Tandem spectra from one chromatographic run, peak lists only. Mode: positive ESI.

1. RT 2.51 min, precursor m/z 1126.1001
| Peak | m/z | 相対強度 |
| ----- | ----- | ----- |
| 1 | 205.0962 | 9999 |
| 2 | 188.0704 | 7070 |
| 3 | 922.0078 | 1763 |
| 4 | 189.0750 | 1063 |
| 5 | 206.0956 | 1027 |
| 6 | 118.0637 | 992 |
| 7 | 146.0610 | 948 |
| 8 | 923.0016 | 868 |
| 9 | 593.0634 | 682 |
| 10 | 491.7014 | 673 |
| 11 | 147.0567 | 620 |
| 12 | 432.2334 | 540 |
| 13 | 132.0809 | 478 |
| 14 | 491.2299 | 478 |
| 15 | 924.0054 | 469 |
| 16 | 490.2435 | 460 |
| 17 | 306.0751 | 452 |
| 18 | 685.3090 | 452 |
| 19 | 115.0485 | 416 |
| 20 | 682.3668 | 399 |
| 21 | 925.0389 | 399 |
| 22 | 195.9978 | 390 |
| 23 | 496.1900 | 390 |
| 24 | 608.4250 | 390 |
| 25 | 322.0571 | 381 |
| 26 | 547.1755 | 381 |
| 27 | 908.3677 | 372 |
| 28 | 399.1562 | 363 |
| 29 | 559.1016 | 363 |
| 30 | 425.3142 | 354 |
| 31 | 923.0823 | 354 |
| 32 | 144.0875 | 345 |
| 33 | 998.0756 | 345 |
| 34 | 207.0988 | 337 |
| 35 | 439.2043 | 328 |
| 36 | 558.3498 | 328 |

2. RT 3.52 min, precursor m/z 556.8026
| Peak | m/z | 相対強度 |
| ----- | ----- | ----- |
| 1 | 556.8069 | 9999 |
| 2 | 201.1224 | 5400 |
| 3 | 215.1404 | 5400 |
| 4 | 344.1809 | 5292 |
| 5 | 326.1985 | 4016 |
| 6 | 328.1931 | 3669 |
| 7 | 229.1171 | 3403 |
| 8 | 229.1555 | 3191 |
| 9 | 217.0853 | 3005 |
| 10 | 86.0964 | 2951 |
| 11 | 314.1702 | 2846 |
| 12 | 156.0762 | 2658 |
| 13 | 216.1422 | 2607 |
| 14 | 357.1741 | 2580 |
| 15 | 328.6971 | 2553 |
| 16 | 282.1821 | 2527 |
| 17 | 277.1473 | 2500 |
| 18 | 496.2561 | 2473 |
| 19 | 213.1564 | 2446 |
| 20 | 227.0979 | 2394 |
| 21 | 183.1455 | 2367 |
| 22 | 358.1461 | 2287 |
| 23 | 441.2261 | 2261 |
| 24 | 185.1610 | 2234 |
| 25 | 383.2292 | 2234 |
| 26 | 421.2610 | 2234 |
| 27 | 129.1047 | 2207 |
| 28 | 230.1576 | 2207 |
| 29 | 213.1786 | 2074 |
| 30 | 253.0654 | 2074 |
| 31 | 345.1688 | 2074 |
| 32 | 244.1830 | 2048 |
| 33 | 288.2179 | 2048 |
| 34 | 444.2353 | 2021 |
| 35 | 483.2002 | 2021 |
| 36 | 427.2758 | 1968 |

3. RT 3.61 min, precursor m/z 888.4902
| Peak | m/z | 相対強度 |
| ----- | ----- | ----- |
| 1 | 888.4945 | 9999 |
| 2 | 390.2128 | 1975 |
| 3 | 886.4359 | 1975 |
| 4 | 229.1237 | 1924 |
| 5 | 658.3545 | 1848 |
| 6 | 499.2914 | 1747 |
| 7 | 551.7882 | 1721 |
| 8 | 801.3400 | 1721 |
| 9 | 372.2042 | 1671 |
| 10 | 186.0719 | 1645 |
| 11 | 586.3023 | 1570 |
| 12 | 171.1111 | 1544 |
| 13 | 312.1950 | 1544 |
| 14 | 383.2111 | 1544 |
| 15 | 472.1997 | 1544 |
| 16 | 454.2784 | 1518 |
| 17 | 611.7683 | 1518 |
| 18 | 739.3664 | 1518 |
| 19 | 245.1873 | 1494 |
| 20 | 389.2068 | 1494 |
| 21 | 511.2870 | 1468 |
| 22 | 539.2846 | 1468 |
| 23 | 308.0957 | 1443 |
| 24 | 415.2281 | 1443 |
| 25 | 105.0661 | 1417 |
| 26 | 187.1119 | 1417 |
| 27 | 481.0833 | 1417 |
| 28 | 652.2972 | 1417 |
| 29 | 118.0679 | 1393 |
| 30 | 472.6707 | 1393 |
| 31 | 573.2377 | 1393 |
| 32 | 599.2610 | 1393 |
| 33 | 488.1944 | 1367 |
| 34 | 517.2709 | 1367 |
| 35 | 624.6482 | 1367 |
| 36 | 695.2891 | 1367 |

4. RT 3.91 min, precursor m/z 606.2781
| Peak | m/z | 相対強度 |
| ----- | ----- | ----- |
| 1 | 244.1296 | 9999 |
| 2 | 229.1526 | 4555 |
| 3 | 136.0750 | 3613 |
| 4 | 214.1225 | 3044 |
| 5 | 166.0834 | 2920 |
| 6 | 328.1653 | 2697 |
| 7 | 263.1378 | 2573 |
| 8 | 343.1959 | 2401 |
| 9 | 201.1208 | 2326 |
| 10 | 228.1335 | 2278 |
| 11 | 175.0681 | 2228 |
| 12 | 279.1368 | 2153 |
| 13 | 199.1396 | 2104 |
| 14 | 201.0842 | 2104 |
| 15 | 440.2074 | 2079 |
| 16 | 186.1205 | 1980 |
| 17 | 392.1852 | 1980 |
| 18 | 116.0678 | 1955 |
| 19 | 458.1678 | 1955 |
| 20 | 264.1435 | 1931 |
| 21 | 159.0921 | 1857 |
| 22 | 121.0785 | 1832 |
| 23 | 129.1037 | 1832 |
| 24 | 514.2401 | 1832 |
| 25 | 342.1343 | 1806 |
| 26 | 514.7676 | 1806 |
| 27 | 240.1463 | 1758 |
| 28 | 221.1137 | 1732 |
| 29 | 304.1796 | 1732 |
| 30 | 560.3126 | 1732 |
| 31 | 561.1763 | 1732 |
| 32 | 171.1055 | 1708 |
| 33 | 308.2005 | 1708 |
| 34 | 484.1360 | 1708 |
| 35 | 502.2687 | 1708 |
| 36 | 508.5312 | 1708 |

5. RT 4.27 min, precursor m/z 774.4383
| Peak | m/z | 相対強度 |
| ----- | ----- | ----- |
| 1 | 229.1541 | 9999 |
| 2 | 433.2054 | 6596 |
| 3 | 546.2948 | 4296 |
| 4 | 518.2953 | 3896 |
| 5 | 519.3027 | 3591 |
| 6 | 547.2912 | 2981 |
| 7 | 212.1082 | 2839 |
| 8 | 315.2035 | 2771 |
| 9 | 419.2310 | 2771 |
| 10 | 326.1622 | 2605 |
| 11 | 429.2177 | 2488 |
| 12 | 120.0806 | 2418 |
| 13 | 316.2103 | 2253 |
| 14 | 318.1857 | 2253 |
| 15 | 312.2271 | 2230 |
| 16 | 528.2891 | 2207 |
| 17 | 300.1521 | 2136 |
| 18 | 230.1595 | 2088 |
| 19 | 480.2760 | 2065 |
| 20 | 166.0810 | 2042 |
| 21 | 343.1894 | 2042 |
| 22 | 449.2354 | 2042 |
| 23 | 176.9301 | 1948 |
| 24 | 261.1472 | 1948 |
| 25 | 175.9716 | 1902 |
| 26 | 247.1419 | 1902 |
| 27 | 774.4428 | 1877 |
| 28 | 401.2260 | 1854 |
| 29 | 374.9519 | 1760 |
| 30 | 444.2495 | 1737 |
| 31 | 248.1443 | 1714 |
| 32 | 86.0952 | 1620 |
| 33 | 183.1499 | 1620 |
| 34 | 618.2172 | 1620 |
| 35 | 714.4260 | 1620 |
| 36 | 417.2501 | 1597 |

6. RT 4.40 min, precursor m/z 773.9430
| Peak | m/z | 相対強度 |
| ----- | ----- | ----- |
| 1 | 480.2781 | 9999 |
| 2 | 481.2808 | 3554 |
| 3 | 462.2686 | 2932 |
| 4 | 498.2930 | 2159 |
| 5 | 499.2821 | 1965 |
| 6 | 772.4260 | 1697 |
| 7 | 482.2793 | 1246 |
| 8 | 516.3047 | 1203 |
| 9 | 517.3045 | 1084 |
| 10 | 243.1334 | 1020 |
| 11 | 355.2619 | 1009 |
| 12 | 302.1430 | 945 |
| 13 | 134.9550 | 892 |
| 14 | 261.1430 | 870 |
| 15 | 464.2812 | 870 |
| 16 | 702.3837 | 827 |
| 17 | 463.2664 | 795 |
| 18 | 476.2420 | 795 |
| 19 | 516.8173 | 795 |
| 20 | 197.1389 | 773 |
| 21 | 366.2154 | 773 |
| 22 | 544.2783 | 762 |
| 23 | 644.3295 | 731 |
| 24 | 435.2182 | 687 |
| 25 | 126.0289 | 666 |
| 26 | 360.2108 | 666 |
| 27 | 601.3508 | 666 |
| 28 | 232.2918 | 655 |
| 29 | 512.2645 | 655 |
| 30 | 638.3305 | 655 |
| 31 | 160.1178 | 644 |
| 32 | 244.1583 | 644 |
| 33 | 464.3583 | 644 |
| 34 | 470.2410 | 644 |
| 35 | 291.1751 | 633 |
| 36 | 403.9202 | 633 |

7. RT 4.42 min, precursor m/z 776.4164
| Peak | m/z | 相対強度 |
| ----- | ----- | ----- |
| 1 | 480.2764 | 9999 |
| 2 | 481.2827 | 3806 |
| 3 | 462.2650 | 2320 |
| 4 | 302.1501 | 1529 |
| 5 | 499.2830 | 1306 |
| 6 | 475.2935 | 1172 |
| 7 | 229.1525 | 1112 |
| 8 | 337.2529 | 948 |
| 9 | 516.2993 | 940 |
| 10 | 214.1519 | 873 |
| 11 | 482.2786 | 865 |
| 12 | 463.2653 | 851 |
| 13 | 498.2884 | 851 |
| 14 | 480.3550 | 791 |
| 15 | 466.2083 | 716 |
| 16 | 500.2944 | 634 |
| 17 | 496.2765 | 627 |
| 18 | 230.1538 | 619 |
| 19 | 186.9896 | 582 |
| 20 | 355.2642 | 582 |
| 21 | 341.2671 | 567 |
| 22 | 447.2943 | 537 |
| 23 | 461.6934 | 537 |
| 24 | 483.2800 | 522 |
| 25 | 133.1070 | 515 |
| 26 | 276.1078 | 515 |
| 27 | 126.0240 | 507 |
| 28 | 312.2261 | 507 |
| 29 | 656.7830 | 507 |
| 30 | 159.0731 | 500 |
| 31 | 338.2541 | 500 |
| 32 | 472.7357 | 500 |
| 33 | 484.2885 | 500 |
| 34 | 711.8559 | 500 |
| 35 | 703.3690 | 493 |
| 36 | 767.4376 | 493 |

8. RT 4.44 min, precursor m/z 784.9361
| Peak | m/z | 相対強度 |
| ----- | ----- | ----- |
| 1 | 480.2769 | 9999 |
| 2 | 538.2810 | 6445 |
| 3 | 481.2780 | 3950 |
| 4 | 498.2878 | 3657 |
| 5 | 516.2930 | 3069 |
| 6 | 539.2796 | 2071 |
| 7 | 482.2717 | 1905 |
| 8 | 544.2729 | 1637 |
| 9 | 483.2842 | 1457 |
| 10 | 352.1672 | 1406 |
| 11 | 462.2666 | 1291 |
| 12 | 356.2713 | 1266 |
| 13 | 355.2573 | 1254 |
| 14 | 535.3297 | 1202 |
| 15 | 540.2860 | 1177 |
| 16 | 463.2640 | 997 |
| 17 | 536.5696 | 972 |
| 18 | 457.2491 | 933 |
| 19 | 615.8215 | 933 |
| 20 | 86.0961 | 921 |
| 21 | 499.2866 | 921 |
| 22 | 284.1422 | 895 |
| 23 | 337.2488 | 870 |
| 24 | 177.1361 | 831 |
| 25 | 524.7464 | 831 |
| 26 | 637.1705 | 831 |
| 27 | 519.2420 | 780 |
| 28 | 633.3777 | 742 |
| 29 | 249.1563 | 729 |
| 30 | 159.0956 | 716 |
| 31 | 491.2605 | 703 |
| 32 | 517.2964 | 703 |
| 33 | 224.8716 | 690 |
| 34 | 230.1620 | 690 |
| 35 | 346.7161 | 690 |
| 36 | 466.2833 | 690 |

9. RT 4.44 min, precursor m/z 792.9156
| Peak | m/z | 相対強度 |
| ----- | ----- | ----- |
| 1 | 480.2768 | 9999 |
| 2 | 538.2855 | 2702 |
| 3 | 462.2701 | 2102 |
| 4 | 481.2851 | 2007 |
| 5 | 126.0219 | 1251 |
| 6 | 498.2840 | 1228 |
| 7 | 337.2522 | 1027 |
| 8 | 482.2735 | 980 |
| 9 | 539.2835 | 862 |
| 10 | 499.2798 | 850 |
| 11 | 520.2707 | 838 |
| 12 | 779.3726 | 838 |
| 13 | 536.2541 | 803 |
| 14 | 538.7913 | 791 |
| 15 | 532.2500 | 779 |
| 16 | 455.2238 | 756 |
| 17 | 159.0906 | 744 |
| 18 | 279.1250 | 732 |
| 19 | 288.1234 | 732 |
| 20 | 525.2702 | 720 |
| 21 | 609.3027 | 709 |
| 22 | 657.4045 | 709 |
| 23 | 519.2194 | 696 |
| 24 | 532.7913 | 661 |
| 25 | 785.4555 | 661 |
| 26 | 156.0787 | 649 |
| 27 | 199.1466 | 649 |
| 28 | 430.2435 | 649 |
| 29 | 502.2589 | 649 |
| 30 | 572.2681 | 649 |
| 31 | 120.0879 | 638 |
| 32 | 382.2012 | 638 |
| 33 | 683.8627 | 638 |
| 34 | 187.1080 | 626 |
| 35 | 314.1333 | 626 |
| 36 | 316.1588 | 626 |

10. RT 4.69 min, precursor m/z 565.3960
| Peak | m/z | 相対強度 |
| ----- | ----- | ----- |
| 1 | 565.3950 | 9999 |
| 2 | 175.1179 | 811 |
| 3 | 337.2534 | 524 |
| 4 | 494.3419 | 483 |
| 5 | 158.0953 | 373 |
| 6 | 233.1670 | 360 |
| 7 | 495.3512 | 360 |
| 8 | 342.1528 | 355 |
| 9 | 162.0630 | 333 |
| 10 | 294.1916 | 328 |
| 11 | 121.0829 | 314 |
| 12 | 287.0853 | 310 |
| 13 | 548.4318 | 310 |
| 14 | 152.1036 | 296 |
| 15 | 223.1491 | 296 |
| 16 | 229.1516 | 296 |
| 17 | 159.0969 | 292 |
| 18 | 468.4280 | 292 |
| 19 | 547.3820 | 292 |
| 20 | 166.0630 | 287 |
| 21 | 108.0745 | 278 |
| 22 | 251.1750 | 278 |
| 23 | 293.2343 | 278 |
| 24 | 328.2546 | 278 |
| 25 | 494.3881 | 278 |
| 26 | 529.3880 | 278 |
| 27 | 557.8802 | 278 |
| 28 | 107.0889 | 273 |
| 29 | 254.1419 | 273 |
| 30 | 401.1843 | 273 |
| 31 | 430.1572 | 273 |
| 32 | 56.0875 | 269 |
| 33 | 135.1133 | 269 |
| 34 | 263.1440 | 269 |
| 35 | 563.0191 | 269 |
| 36 | 147.0953 | 264 |

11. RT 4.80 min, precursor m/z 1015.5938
| Peak | m/z | 相対強度 |
| ----- | ----- | ----- |
| 1 | 462.2662 | 9999 |
| 2 | 498.2872 | 6786 |
| 3 | 480.2782 | 5727 |
| 4 | 516.2983 | 4836 |
| 5 | 499.2882 | 3559 |
| 6 | 463.2612 | 2340 |
| 7 | 481.2788 | 2243 |
| 8 | 501.2843 | 1896 |
| 9 | 482.3018 | 1509 |
| 10 | 700.3920 | 1393 |
| 11 | 517.3020 | 1354 |
| 12 | 518.3000 | 1296 |
| 13 | 337.2577 | 1257 |
| 14 | 345.2110 | 1083 |
| 15 | 539.2802 | 1083 |
| 16 | 740.4218 | 1083 |
| 17 | 334.0491 | 1064 |
| 18 | 412.2359 | 1064 |
| 19 | 245.7478 | 1044 |
| 20 | 365.2988 | 1044 |
| 21 | 464.3401 | 1044 |
| 22 | 501.2279 | 1044 |
| 23 | 319.2412 | 1025 |
| 24 | 395.2654 | 1025 |
| 25 | 445.1770 | 1025 |
| 26 | 464.2546 | 1025 |
| 27 | 587.3064 | 1025 |
| 28 | 887.3056 | 1025 |
| 29 | 315.1804 | 1006 |
| 30 | 549.3439 | 1006 |
| 31 | 118.0873 | 986 |
| 32 | 339.2721 | 986 |
| 33 | 482.2648 | 986 |
| 34 | 725.6365 | 986 |
| 35 | 344.1454 | 967 |
| 36 | 502.2921 | 967 |

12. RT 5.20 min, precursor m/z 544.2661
| Peak | m/z | 相対強度 |
| ----- | ----- | ----- |
| 1 | 544.2683 | 9999 |
| 2 | 140.0691 | 1817 |
| 3 | 352.0258 | 1269 |
| 4 | 269.1905 | 1235 |
| 5 | 86.0947 | 1200 |
| 6 | 98.1010 | 1200 |
| 7 | 328.1250 | 1200 |
| 8 | 116.0721 | 1166 |
| 9 | 147.1435 | 1149 |
| 10 | 136.0634 | 1080 |
| 11 | 367.3309 | 1080 |
| 12 | 175.1181 | 995 |
| 13 | 410.2491 | 995 |
| 14 | 175.1497 | 978 |
| 15 | 447.1931 | 978 |
| 16 | 211.0278 | 961 |
| 17 | 143.0847 | 926 |
| 18 | 193.1226 | 926 |
| 19 | 370.2895 | 926 |
| 20 | 541.2478 | 926 |
| 21 | 199.1524 | 909 |
| 22 | 407.4837 | 909 |
| 23 | 491.4151 | 909 |
| 24 | 525.0702 | 909 |
| 25 | 172.0721 | 892 |
| 26 | 237.1064 | 892 |
| 27 | 286.9237 | 892 |
| 28 | 498.2868 | 875 |
| 29 | 502.2483 | 875 |
| 30 | 95.0109 | 840 |
| 31 | 203.1728 | 840 |
| 32 | 236.0668 | 823 |
| 33 | 323.1354 | 823 |
| 34 | 542.2497 | 823 |
| 35 | 120.0679 | 806 |
| 36 | 215.1687 | 806 |

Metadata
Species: Mus musculus
Mass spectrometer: maXis
Genotype: specific pathogen free
Method: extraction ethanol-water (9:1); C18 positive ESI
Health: healthy
Sex: female
Extract: ethanol-water (9:1)
Data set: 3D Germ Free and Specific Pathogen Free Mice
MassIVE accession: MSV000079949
